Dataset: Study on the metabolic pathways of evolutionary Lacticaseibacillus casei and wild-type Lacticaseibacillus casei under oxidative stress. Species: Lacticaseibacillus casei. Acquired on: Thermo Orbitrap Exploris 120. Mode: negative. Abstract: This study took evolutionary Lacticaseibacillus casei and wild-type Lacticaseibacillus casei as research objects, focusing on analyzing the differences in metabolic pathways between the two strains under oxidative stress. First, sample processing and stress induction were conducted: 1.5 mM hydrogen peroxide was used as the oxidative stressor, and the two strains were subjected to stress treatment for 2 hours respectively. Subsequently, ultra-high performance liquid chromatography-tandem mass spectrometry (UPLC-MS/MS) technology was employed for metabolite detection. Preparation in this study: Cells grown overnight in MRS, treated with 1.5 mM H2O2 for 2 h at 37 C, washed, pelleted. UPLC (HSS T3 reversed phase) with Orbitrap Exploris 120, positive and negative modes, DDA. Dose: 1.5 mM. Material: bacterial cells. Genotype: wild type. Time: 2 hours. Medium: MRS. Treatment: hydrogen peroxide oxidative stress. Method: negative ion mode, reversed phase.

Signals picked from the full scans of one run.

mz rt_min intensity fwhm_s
434.865 0.67 2.2e6 2
323.079 0.67 2.1e6 3
231.028 0.67 2.0e6 4
307.048 0.67 1.7e6 2
257.811 0.67 1.5e6 1
630.818 0.67 1.4e6 3
646.792 0.67 1.4e6 2
156.925 0.67 1.4e6 2
497.045 0.67 1.3e6 1
315.010 0.67 1.1e6 2
395.063 0.67 9.1e5 2
96.976 0.67 7.9e5 2
318.060 0.67 6.3e5 3
236.078 0.67 5.7e5 2
154.928 0.67 3.1e6 2
199.805 0.67 2.8e6 2
261.073 0.67 1.5e6 5
275.089 0.67 1.3e6 3
72.993 0.67 1.1e6 4
92.928 0.67 1.1e6 2
342.086 0.67 9.7e5 1
80.975 0.67 9.1e5 2
256.059 0.67 9.0e5 2
291.003 0.67 8.1e5 3
352.862 0.67 8.1e5 2
224.023 0.67 7.6e5 3
94.925 0.67 6.8e5 2
201.802 0.67 6.1e5 1
413.109 0.68 2.9e6 1
354.107 0.68 2.7e6 1
247.022 0.68 2.6e6 2
285.083 0.68 2.2e6 1
363.071 0.68 1.4e6 1
470.058 0.68 1.0e6 1
511.085 0.68 1.0e6 1
181.018 0.68 3.0e6 2
202.996 0.68 3.0e6 2
174.077 0.68 2.5e6 2
265.094 0.68 2.4e6 2
314.896 0.68 2.0e6 2
315.131 0.68 1.9e6 2
256.130 0.68 1.8e6 2
367.105 0.68 1.6e6 3
293.069 0.68 1.4e6 1
321.063 0.68 1.4e6 2
371.098 0.68 1.3e6 1
232.893 0.68 1.3e6 2
306.050 0.68 1.2e6 1
201.099 0.68 1.0e6 1
452.084 0.68 1.0e6 1
272.054 0.68 9.2e5 2
359.120 0.68 8.7e5 1
170.902 0.68 7.9e5 2
151.025 0.68 7.7e5 2
325.045 0.68 7.4e5 2
215.104 0.68 6.6e5 3
141.019 0.68 6.5e5 4
179.046 0.68 6.1e5 5
288.049 0.68 5.7e5 1
344.087 0.68 5.7e5 1
405.127 0.68 5.4e5 2
164.028 0.68 4.9e5 3
114.020 0.68 4.3e5 6
189.004 0.69 2.3e6 3
350.051 0.69 1.7e6 1
273.120 0.69 1.7e6 2
264.073 0.69 1.5e6 2
314.076 0.69 1.4e6 1
471.114 0.69 1.4e6 1
316.115 0.69 1.3e6 2
318.094 0.69 1.2e6 2
159.041 0.69 1.0e6 2
312.060 0.69 7.8e5 1
526.120 0.69 7.8e5 2
336.050 0.69 7.6e5 2
329.109 0.69 7.4e5 3
299.029 0.69 7.1e5 1
310.078 0.69 6.0e5 1
337.126 0.69 5.9e5 2
208.083 0.69 5.8e5 1
239.035 0.69 5.7e5 1
303.131 0.69 5.2e5 2
83.014 0.69 4.1e5 4
373.137 0.69 1.9e6 2
304.115 0.69 1.6e6 2
332.110 0.69 1.6e6 2
201.052 0.69 1.5e6 2
209.067 0.69 1.2e6 5
267.146 0.69 7.7e5 1
487.108 0.69 5.5e5 1
326.039 0.69 5.5e5 2
214.083 0.69 4.6e5 1
361.136 0.70 2.9e6 2
389.132 0.70 2.0e6 2
331.126 0.70 1.6e6 2
280.104 0.70 1.6e6 2
246.110 0.70 1.6e6 3
228.063 0.70 1.4e6 1
307.115 0.70 1.0e6 2
339.096 0.70 9.1e5 1
